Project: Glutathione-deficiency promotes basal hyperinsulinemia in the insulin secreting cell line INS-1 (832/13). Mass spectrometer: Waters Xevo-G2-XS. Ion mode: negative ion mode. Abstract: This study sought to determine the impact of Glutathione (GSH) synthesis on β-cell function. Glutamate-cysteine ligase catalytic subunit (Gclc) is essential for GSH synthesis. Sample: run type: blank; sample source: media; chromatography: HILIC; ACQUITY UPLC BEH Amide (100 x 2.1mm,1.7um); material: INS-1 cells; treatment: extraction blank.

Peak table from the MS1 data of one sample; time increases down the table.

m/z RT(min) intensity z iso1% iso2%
898.945 5.28 4.5e3 - - -
785.478 5.28 4.5e3 - - -
1088.941 5.28 3.9e3 - - -
905.946 5.28 3.9e3 - - -
931.943 5.28 3.7e3 - - -
744.471 5.28 3.6e3 2 54 -
934.965 5.28 3.3e3 - - -
987.948 5.28 3.2e3 - - -
860.467 5.28 3.2e3 - - -
979.951 5.28 3.2e3 - - -
961.462 5.28 3.2e3 - - -
141.291 5.29 1.6e4 - - -
413.000 5.29 1.2e4 - - -
778.988 5.29 9.3e3 - - -
736.962 5.29 6.5e3 - - -
871.949 5.29 5.4e3 1 50 -
762.955 5.29 5.3e3 - - -
1048.935 5.29 5.1e3 - - -
1130.949 5.29 4.9e3 - - -
1013.943 5.29 4.5e3 - - -
1047.939 5.29 3.6e3 - - -
729.956 5.29 3.6e3 - - -
695.961 5.29 3.2e3 - - -
762.963 5.29 5.5e3 - - -
846.976 5.29 5.2e3 - - -
614.982 5.29 5.1e3 - - -
343.029 5.29 3.5e3 - - -
965.938 5.29 3.3e3 - - -
478.973 5.30 1.0e4 - - -
546.115 5.30 9.1e3 - - -
696.983 5.30 7.5e3 - - -
811.963 5.30 5.2e3 - - -
898.935 5.30 5.0e3 - - -
1006.937 5.30 4.5e3 - - -
756.126 5.30 4.2e3 - - -
966.937 5.30 4.1e3 - - -
845.959 5.30 3.8e3 - - -
661.967 5.30 3.3e3 - - -
804.952 5.30 3.2e3 - - -
524.133 5.30 2.1e4 1 19 -
606.134 5.30 1.8e4 1 22 -
546.109 5.30 1.0e4 - - -
688.139 5.30 1.0e4 1 23 -
396.970 5.30 9.5e3 - - -
628.117 5.30 9.4e3 - - -
830.947 5.30 7.2e3 - - -
770.141 5.30 6.4e3 - - -
710.122 5.30 4.7e3 - - -
442.130 5.31 4.3e4 1 15 -
592.119 5.31 1.0e4 1 22 -
483.100 5.31 9.9e3 - - -
464.109 5.31 7.2e3 - - -
382.107 5.31 7.1e3 - - -
674.123 5.31 6.7e3 1 26 -
532.097 5.31 5.0e3 - - -
614.100 5.31 4.9e3 - - -
270.097 5.31 3.5e3 - - -
344.071 5.31 3.5e3 - - -
278.124 5.31 2.9e4 1 11 -
428.113 5.31 1.6e4 1 15 -
158.081 5.31 1.4e4 - - -
246.981 5.31 1.2e4 - - -
510.116 5.31 1.1e4 - - -
330.998 5.31 8.9e3 - - -
211.075 5.31 8.7e3 - - -
401.098 5.31 7.5e3 1 28 -
198.073 5.31 4.7e3 - - -
181.008 5.31 4.0e3 - - -
764.970 5.31 3.9e3 - - -
262.068 5.31 3.8e3 - - -
578.101 5.31 3.4e3 - - -
346.112 5.32 2.6e4 1 16 -
217.109 5.32 2.6e4 - - -
112.984 5.32 9.8e3 - - -
247.119 5.32 5.4e3 - - -
482.112 5.32 4.7e3 - - -
532.982 5.32 3.8e3 - - -
300.104 5.32 3.5e3 - - -
368.975 5.32 3.5e3 - - -
496.099 5.32 3.4e3 - - -
748.942 5.32 3.4e3 - - -
314.967 5.32 3.3e3 - - -
414.098 5.32 3.3e3 - - -
252.098 5.32 1.8e4 - - -
253.090 5.32 5.5e3 - - -
239.087 5.32 5.1e3 - - -
280.091 5.32 4.9e3 - - -
468.097 5.32 3.5e3 - - -
118.040 5.33 8.8e3 - - -
326.099 5.33 5.5e3 - - -
239.090 5.33 4.4e3 - - -
221.031 5.34 5.2e3 - - -
450.979 5.35 3.3e3 - - -
506.125 5.36 1.8e4 1 23 -
588.127 5.36 7.6e3 1 23 -
492.108 5.36 7.2e3 1 21 -
610.110 5.36 4.8e3 1 27 -
670.130 5.36 4.4e3 - - -
574.111 5.36 4.2e3 1 26 -
446.103 5.37 1.1e4 1 20 -
